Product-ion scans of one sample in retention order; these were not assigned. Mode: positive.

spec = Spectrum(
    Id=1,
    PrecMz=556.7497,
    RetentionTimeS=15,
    Mz=np.array([142.948,158.922,164.929,174.897,180.903,182.900,196.877,198.873,212.850,244.896,260.869,262.907,278.880,282.851,300.863,320.806,322.852,338.821,360.870,378.883,420.809,458.835]),
    h=np.array([1835,2464,4274,2064,9999,1099,3093,1329,2326,1227,1996,2846,4238,699,873,699,855,869,1379,864,998,777])
)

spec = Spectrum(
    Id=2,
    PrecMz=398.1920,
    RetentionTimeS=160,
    Mz=np.array([91.055,110.071,146.059,149.066,152.097,171.042,179.074,289.153,291.171,307.163,316.162,317.161,318.176,319.165,331.217,334.177,335.174,337.175,352.185,353.193,354.197,398.194]),
    h=np.array([330,862,366,334,354,338,326,346,391,366,1398,846,366,568,322,3415,967,721,9999,1784,1385,4729])
)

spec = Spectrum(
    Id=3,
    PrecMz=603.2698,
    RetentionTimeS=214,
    Mz=np.array([227.058,245.070,246.072,263.080,264.083,281.091,415.164,416.167,417.167,433.176]),
    h=np.array([2091,3986,396,5746,563,460,9999,2129,360,506])
)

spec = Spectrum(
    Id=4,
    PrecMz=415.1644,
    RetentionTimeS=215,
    Mz=np.array([189.042,209.049,227.058,227.119,228.062,245.069,246.074,247.069,263.036,263.080,264.081,265.076,281.088,282.094,412.256,413.250,415.162]),
    h=np.array([285,1673,5595,209,535,9999,731,220,220,7402,561,224,220,226,259,488,1080])
)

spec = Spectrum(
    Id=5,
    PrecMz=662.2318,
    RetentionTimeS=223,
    Mz=np.array([249.091,253.085,267.101,268.105,285.111,295.096,296.099,297.102,313.107,314.110]),
    h=np.array([305,253,2092,399,261,9999,1870,259,1088,220])
)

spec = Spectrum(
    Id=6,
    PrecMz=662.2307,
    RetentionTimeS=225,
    Mz=np.array([249.091,253.084,267.102,268.105,277.085,285.114,295.096,296.100,297.102,313.105,314.111]),
    h=np.array([355,219,2088,438,219,268,9999,2206,236,1117,207])
)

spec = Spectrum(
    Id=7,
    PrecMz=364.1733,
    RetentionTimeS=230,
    Mz=np.array([123.079,132.080,151.071,160.088,168.108,233.153,247.185,291.195,348.176,364.171]),
    h=np.array([5903,5288,4228,3701,3964,3569,3479,6562,9999,3525])
)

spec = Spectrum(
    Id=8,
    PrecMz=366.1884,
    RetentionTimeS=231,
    Mz=np.array([86.098,109.063,123.044,123.115,147.120,150.102,152.069,153.077,163.073,194.083,245.122,346.162,348.183,349.199,364.218,366.190]),
    h=np.array([560,843,905,608,532,532,988,1050,567,1313,574,601,1431,525,539,9999])
)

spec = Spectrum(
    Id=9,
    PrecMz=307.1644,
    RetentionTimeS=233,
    Mz=np.array([92.049,108.043,110.059,122.059,127.049,138.091,141.053,154.060,155.068,156.011,156.076,173.057,218.023,230.080,245.103]),
    h=np.array([1444,4663,282,276,381,233,467,1296,629,3733,9999,1083,726,561,1263])
)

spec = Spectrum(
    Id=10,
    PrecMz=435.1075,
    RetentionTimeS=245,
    Mz=np.array([107.048,121.064,124.039,127.050,153.017,163.111,311.055,312.053,323.057,324.061,371.091,384.074,385.070,399.089,400.093,402.077,403.075,417.098,418.101,419.096,433.175,435.107]),
    h=np.array([5073,459,411,810,448,448,3244,640,4782,1758,511,751,629,4077,1165,2068,425,9999,2445,429,518,2261])
)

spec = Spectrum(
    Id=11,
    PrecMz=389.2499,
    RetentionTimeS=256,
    Mz=np.array([107.086,127.034,133.100,141.091,145.100,146.060,151.075,183.116,231.137,389.250]),
    h=np.array([1183,520,818,546,656,539,890,513,832,9999])
)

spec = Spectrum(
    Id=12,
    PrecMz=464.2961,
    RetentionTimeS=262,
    Mz=np.array([84.080,101.057,118.085,119.086,123.077,131.086,133.064,136.073,149.059,213.155,223.135,235.132,263.093,281.134,285.128,286.131,364.245,415.152,444.228,461.295,462.289,464.301]),
    h=np.array([657,485,1691,572,522,504,854,492,737,535,504,627,553,498,596,547,1223,873,565,565,1308,9999])
)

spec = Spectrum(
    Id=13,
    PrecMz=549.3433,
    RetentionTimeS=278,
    Mz=np.array([123.040,227.158,237.112,299.176,300.183,301.188,424.261,425.267,426.272,547.323,549.344]),
    h=np.array([263,216,227,4985,9999,1777,1232,2003,732,432,3715])
)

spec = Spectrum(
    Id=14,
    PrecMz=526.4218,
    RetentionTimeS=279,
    Mz=np.array([111.080,114.090,130.085,140.145,199.179,216.207,257.130,258.087,303.134,318.159,331.083,332.085,451.392,467.384,468.396,510.423,511.334,511.431,523.328,524.298,524.392,526.421]),
    h=np.array([528,909,499,655,2966,1027,425,445,538,723,1090,582,655,1227,616,5239,459,1070,523,494,845,9999])
)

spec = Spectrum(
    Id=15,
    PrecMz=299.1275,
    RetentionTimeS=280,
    Mz=np.array([105.070,107.048,108.052,133.063,144.056,145.065,147.079,157.063,159.079,166.076,169.069,182.072,183.080,194.074,195.079,197.059,199.076,211.074,212.082,213.087,219.134,253.120]),
    h=np.array([776,5551,627,784,722,734,559,355,1409,456,406,521,1012,1075,2073,707,876,3291,9999,1481,438,820])
)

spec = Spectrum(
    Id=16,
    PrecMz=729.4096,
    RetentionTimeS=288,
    Mz=np.array([269.105,287.117,305.127,306.130,307.135,323.139,499.190,499.258,500.262,501.262,517.270]),
    h=np.array([1594,1736,4538,523,214,464,274,9999,2180,423,388])
)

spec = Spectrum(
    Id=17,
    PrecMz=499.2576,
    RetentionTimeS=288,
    Mz=np.array([101.062,123.040,251.094,255.135,257.102,267.122,269.106,270.107,287.118,288.123,305.128,306.130,307.132,309.123,323.135,329.139,368.255,386.273,404.279,496.302,497.265,499.257]),
    h=np.array([333,352,1340,335,435,494,4445,532,6738,517,9999,1484,498,295,1332,278,371,1686,1324,290,437,1058])
)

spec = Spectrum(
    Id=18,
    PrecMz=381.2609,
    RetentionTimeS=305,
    Mz=np.array([81.070,93.069,95.084,123.041,137.057,145.098,159.084,185.134,319.265,323.138,363.256,379.242,381.262]),
    h=np.array([441,366,301,305,337,380,420,366,674,362,384,1144,9999])
)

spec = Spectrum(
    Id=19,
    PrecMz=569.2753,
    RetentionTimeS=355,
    Mz=np.array([97.061,123.042,123.115,135.114,165.090,177.089,197.072,209.080,223.097,235.093,257.125,297.128,496.227,509.259,523.242,524.239,525.234,541.285,567.259,567.351,569.277]),
    h=np.array([174,454,174,195,200,353,184,296,218,216,287,174,191,257,418,246,220,209,941,213,9999])
)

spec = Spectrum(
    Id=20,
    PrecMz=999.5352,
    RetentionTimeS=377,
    Mz=np.array([935.537,936.545,938.526,999.539]),
    h=np.array([5527,2702,554,9999])
)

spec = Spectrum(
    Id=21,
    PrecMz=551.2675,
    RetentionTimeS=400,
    Mz=np.array([95.085,207.094,492.254,535.374,549.312,549.383,551.269]),
    h=np.array([543,436,453,458,481,447,9999])
)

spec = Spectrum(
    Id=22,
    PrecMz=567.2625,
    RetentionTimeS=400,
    Mz=np.array([137.057,149.130,209.083,237.113,293.133,369.195,379.204,449.241,495.275,505.227,506.254,508.323,509.221,510.229,511.254,523.272,524.280,525.258,565.246,565.343,567.258]),
    h=np.array([963,859,848,1791,817,1026,848,1047,1507,1141,942,827,1278,837,869,9999,2922,1832,1800,817,4616])
)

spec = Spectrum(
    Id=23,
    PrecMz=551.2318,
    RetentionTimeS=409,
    Mz=np.array([181.047,181.081,253.104,257.125,313.186,419.229,479.084,479.244,480.241,491.214,492.210,493.210,507.242,508.245,521.254,522.251,523.244,524.269,534.233,535.263,549.335,551.231]),
    h=np.array([152,154,154,166,186,152,154,503,256,158,265,154,192,259,331,164,369,168,156,301,168,9999])
)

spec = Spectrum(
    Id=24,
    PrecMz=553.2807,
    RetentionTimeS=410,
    Mz=np.array([123.042,423.256,449.235,453.265,465.228,479.242,493.254,495.277,507.245,508.248,521.255,522.260,523.271,524.206,524.269,525.283,526.287,535.264,551.259,551.377,551.658,553.280]),
    h=np.array([174,202,225,303,200,213,134,323,165,145,277,402,1623,153,631,813,198,235,2851,138,149,9999])
)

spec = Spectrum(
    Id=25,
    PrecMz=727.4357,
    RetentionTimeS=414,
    Mz=np.array([89.061,123.041,133.085,165.092,177.112,214.273,237.114,291.229,292.233,451.234,683.422,683.901,725.380,725.450,727.434]),
    h=np.array([399,364,516,322,262,235,229,477,256,518,298,259,238,265,9999])
)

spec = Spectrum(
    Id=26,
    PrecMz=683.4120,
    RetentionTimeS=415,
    Mz=np.array([85.101,121.064,133.083,177.087,177.113,193.090,237.110,375.192,451.224,507.286,681.420,681.468,683.408]),
    h=np.array([181,195,225,170,198,181,198,161,204,176,202,181,9999])
)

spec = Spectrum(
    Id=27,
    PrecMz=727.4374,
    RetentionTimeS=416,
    Mz=np.array([124.077,133.087,155.098,195.101,283.114,323.150,353.198,383.213,693.396,724.423,724.480,725.468,727.437]),
    h=np.array([544,1042,412,422,493,417,457,529,432,412,427,523,9999])
)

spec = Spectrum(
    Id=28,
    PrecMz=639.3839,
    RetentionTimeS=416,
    Mz=np.array([87.043,89.060,121.099,123.042,133.084,159.112,177.111,197.079,237.112,247.208,283.122,291.232,295.146,301.096,307.161,309.164,453.221,596.331,609.961,636.373,637.446,639.382]),
    h=np.array([252,236,260,246,327,225,281,268,334,431,262,233,206,227,273,246,222,324,209,244,356,9999])
)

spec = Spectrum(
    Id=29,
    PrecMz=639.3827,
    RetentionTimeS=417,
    Mz=np.array([121.061,133.084,181.082,188.104,207.102,221.155,235.089,235.166,271.157,335.188,339.218,637.403,639.384]),
    h=np.array([328,374,310,347,340,332,294,313,392,363,472,627,9999])
)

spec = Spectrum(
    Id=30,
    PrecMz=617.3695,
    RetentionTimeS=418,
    Mz=np.array([123.041,193.122,269.934,287.950,290.926,309.954,319.223,329.962,331.952,351.963,352.942,353.962,393.972,413.977,415.966,455.985,457.998,475.993,477.988,540.005,558.020,617.370]),
    h=np.array([878,515,878,937,1006,839,1399,535,1080,1109,550,1050,2193,1579,927,2575,594,2355,4748,9999,3703,8671])
)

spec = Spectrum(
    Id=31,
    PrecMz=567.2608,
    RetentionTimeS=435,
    Mz=np.array([111.081,123.039,137.057,153.055,169.086,181.086,197.082,227.054,251.126,265.105,267.122,343.217,464.247,495.280,496.285,522.134,523.273,524.269,547.238,565.245,565.372,567.268]),
    h=np.array([604,1058,954,675,928,610,604,565,902,623,1446,539,532,714,551,513,5971,3510,811,9999,798,2291])
)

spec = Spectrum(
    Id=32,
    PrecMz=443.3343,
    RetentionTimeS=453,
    Mz=np.array([123.040,123.116,137.059,179.068,179.106,237.106,267.122,443.332]),
    h=np.array([1047,448,382,355,351,998,448,9999])
)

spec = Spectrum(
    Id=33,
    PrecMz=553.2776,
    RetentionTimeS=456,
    Mz=np.array([137.056,181.079,209.075,235.129,252.125,295.160,427.175,462.243,465.223,491.250,509.261,523.278,526.285,535.269,536.285,551.268,551.362,551.623,553.281]),
    h=np.array([500,451,427,460,341,366,325,378,402,382,415,337,362,651,431,4282,781,334,9999])
)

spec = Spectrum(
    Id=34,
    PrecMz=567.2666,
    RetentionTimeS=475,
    Mz=np.array([82.945,123.038,207.063,209.080,223.095,251.090,292.158,325.160,365.159,375.169,495.279,523.271,534.265,539.262,540.261,549.251,550.245,565.283,565.366,567.263]),
    h=np.array([501,688,579,459,567,754,567,561,585,471,471,796,465,936,501,790,471,9999,640,4538])
)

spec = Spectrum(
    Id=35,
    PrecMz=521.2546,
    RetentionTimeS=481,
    Mz=np.array([209.078,434.244,447.218,448.221,449.270,450.266,462.242,463.247,478.244,492.214,493.261,494.263,506.234,519.260,519.405,521.255]),
    h=np.array([52,55,68,94,286,85,370,102,101,51,210,170,88,2001,61,9999])
)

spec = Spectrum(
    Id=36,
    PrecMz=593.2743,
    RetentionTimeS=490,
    Mz=np.array([123.040,181.083,235.130,237.109,251.120,309.168,351.175,373.261,447.209,460.229,461.235,492.247,505.231,533.253,534.255,590.397,591.299,593.276]),
    h=np.array([583,208,215,173,222,177,184,171,182,284,373,188,293,1532,878,235,242,9999])
)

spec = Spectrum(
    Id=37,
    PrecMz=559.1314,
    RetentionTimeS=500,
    Mz=np.array([123.041,137.057,138.060,139.077,139.110,181.083,195.099,197.078,205.089,237.111,297.138,301.064,301.213,309.167,311.143,355.071,357.065,539.237,557.263,557.305,559.133]),
    h=np.array([489,1042,638,454,399,678,558,464,474,888,474,459,1556,454,454,414,404,534,524,558,9999])
)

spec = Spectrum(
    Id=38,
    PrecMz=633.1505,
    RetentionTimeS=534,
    Mz=np.array([123.040,137.054,181.081,197.082,209.080,211.092,223.064,223.096,225.043,237.109,251.118,265.144,295.147,299.060,329.153,329.242,356.070,357.063,361.026,367.171,631.433,633.149]),
    h=np.array([981,385,526,256,237,317,298,330,307,377,219,215,282,245,506,368,322,497,223,300,276,9999])
)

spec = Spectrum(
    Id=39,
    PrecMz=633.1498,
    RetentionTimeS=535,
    Mz=np.array([123.042,124.043,137.057,153.054,181.083,193.085,195.096,197.073,209.075,211.093,223.062,226.039,237.112,299.063,301.059,329.159,353.188,356.068,357.065,631.330,631.414,633.150]),
    h=np.array([555,272,295,274,588,262,302,290,269,253,513,262,339,307,279,307,335,276,620,410,286,9999])
)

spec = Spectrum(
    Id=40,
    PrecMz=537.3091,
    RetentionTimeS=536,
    Mz=np.array([123.040,163.067,179.068,181.081,182.898,195.064,209.079,235.130,236.129,237.109,251.126,251.167,277.142,282.283,293.135,295.152,307.148,351.179,353.199,534.319,535.272,537.309]),
    h=np.array([607,273,334,372,296,378,299,283,267,731,508,276,419,381,264,1011,378,296,273,276,1996,9999])
)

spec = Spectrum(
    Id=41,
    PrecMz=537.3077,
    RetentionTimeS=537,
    Mz=np.array([123.041,137.058,153.050,184.885,193.090,195.097,203.060,235.130,237.111,251.096,251.126,282.278,294.146,295.151,297.127,309.128,407.202,463.309,479.228,535.273,535.380,537.311]),
    h=np.array([1540,998,767,612,872,1167,759,1533,2496,584,605,1006,619,633,654,795,724,809,633,3552,612,9999])
)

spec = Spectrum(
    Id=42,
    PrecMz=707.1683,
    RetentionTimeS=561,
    Mz=np.array([123.041,137.055,138.063,179.067,193.082,195.094,197.076,221.117,237.109,242.846,267.123,271.116,311.145,323.144,329.155,365.154,381.190,401.309,689.765,704.522,705.383,707.168]),
    h=np.array([574,433,444,377,392,374,489,415,748,470,389,429,392,481,418,489,629,433,455,403,648,9999])
)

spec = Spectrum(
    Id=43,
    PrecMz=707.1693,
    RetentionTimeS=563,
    Mz=np.array([123.040,177.094,181.082,195.096,197.076,237.108,251.125,285.131,299.074,301.060,311.144,325.163,353.204,355.068,356.067,357.068,358.070,359.029,371.102,705.377,705.466,707.167]),
    h=np.array([464,147,188,192,142,373,191,146,150,212,156,164,134,444,290,502,155,160,178,221,202,9999])
)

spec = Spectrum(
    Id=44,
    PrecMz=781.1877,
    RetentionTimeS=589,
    Mz=np.array([123.040,193.083,197.081,237.108,251.125,265.105,285.011,299.064,301.061,355.070,356.069,357.065,359.038,361.030,381.182,385.181,395.170,413.179,423.235,425.217,779.400,781.189]),
    h=np.array([388,209,233,435,219,174,202,604,290,488,395,369,395,214,236,200,205,173,191,366,198,9999])
)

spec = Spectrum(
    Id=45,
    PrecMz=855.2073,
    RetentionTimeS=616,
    Mz=np.array([123.041,139.070,151.070,237.107,253.106,283.047,285.012,301.059,329.162,355.071,356.065,357.067,358.068,359.029,360.024,369.187,371.095,373.101,381.182,425.219,853.478,855.208]),
    h=np.array([380,304,358,671,304,316,316,434,332,963,600,809,351,558,453,486,636,311,323,330,325,9999])
)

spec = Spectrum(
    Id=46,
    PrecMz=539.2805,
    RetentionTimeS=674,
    Mz=np.array([123.041,181.082,193.082,195.099,209.076,223.094,235.132,237.110,251.124,281.294,282.279,283.282,293.170,295.151,299.304,300.309,311.148,349.156,351.177,537.257,537.299,539.282]),
    h=np.array([784,576,484,693,423,491,580,1368,478,1680,9999,1966,438,550,2142,456,330,337,407,543,408,607])
)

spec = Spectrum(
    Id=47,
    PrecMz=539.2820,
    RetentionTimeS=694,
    Mz=np.array([123.041,177.088,179.062,181.085,193.083,195.099,209.074,223.095,235.127,237.107,251.124,277.141,279.123,281.295,282.278,283.285,295.154,299.303,309.166,351.182,537.265,539.276]),
    h=np.array([3784,1614,1849,3095,1593,3838,1537,1870,1849,8134,3171,1717,1843,2976,9999,2003,4992,2829,1988,1794,2588,2566])
)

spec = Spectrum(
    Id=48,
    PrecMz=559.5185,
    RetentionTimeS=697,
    Mz=np.array([123.041,137.056,158.966,179.066,181.082,191.027,193.083,195.098,197.078,209.074,216.921,223.095,226.949,235.129,237.109,251.131,293.141,295.152,311.151,369.188,557.288,559.517]),
    h=np.array([1248,709,673,440,1055,391,601,909,395,577,466,679,511,450,1035,415,581,780,756,565,401,9999])
)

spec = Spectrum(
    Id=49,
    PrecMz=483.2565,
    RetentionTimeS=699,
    Mz=np.array([123.041,137.056,163.072,177.089,179.068,179.104,181.081,193.085,195.098,209.078,221.114,223.093,235.133,237.110,293.136,293.172,295.152,309.164,351.178,353.193,481.248,483.259]),
    h=np.array([4604,2475,2074,2098,2883,2364,4963,2754,3703,2290,2851,2746,2549,9999,2790,1789,4980,2333,1987,2086,3093,4148])
)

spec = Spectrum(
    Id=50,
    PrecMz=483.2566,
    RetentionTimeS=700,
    Mz=np.array([123.040,137.057,177.088,179.065,179.103,181.083,193.083,195.099,209.078,209.113,223.089,235.129,237.109,251.125,255.120,277.140,281.136,295.152,353.192,481.239,481.276,483.255]),
    h=np.array([6757,2184,2348,2986,1710,4472,4755,2946,3393,1756,1756,2946,9999,1809,2566,1855,1770,5288,2342,3027,1855,2861])
)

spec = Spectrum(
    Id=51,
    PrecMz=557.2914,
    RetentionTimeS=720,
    Mz=np.array([90.975,123.040,137.056,158.963,179.070,181.083,193.084,195.099,197.078,209.077,223.093,226.953,235.132,237.111,251.125,267.119,293.172,295.157,311.146,383.206,555.279,555.313]),
    h=np.array([5385,8651,4416,4785,4172,9066,4602,7177,5165,3276,4428,5732,3718,9999,4404,3054,3105,6010,5263,3300,3938,6318])
)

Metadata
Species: Ceratotherium simum simum
MS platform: maXis
Preparation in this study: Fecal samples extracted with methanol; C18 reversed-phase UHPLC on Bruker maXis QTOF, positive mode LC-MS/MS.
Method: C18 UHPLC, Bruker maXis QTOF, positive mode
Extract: methanol
Material: feces
Study: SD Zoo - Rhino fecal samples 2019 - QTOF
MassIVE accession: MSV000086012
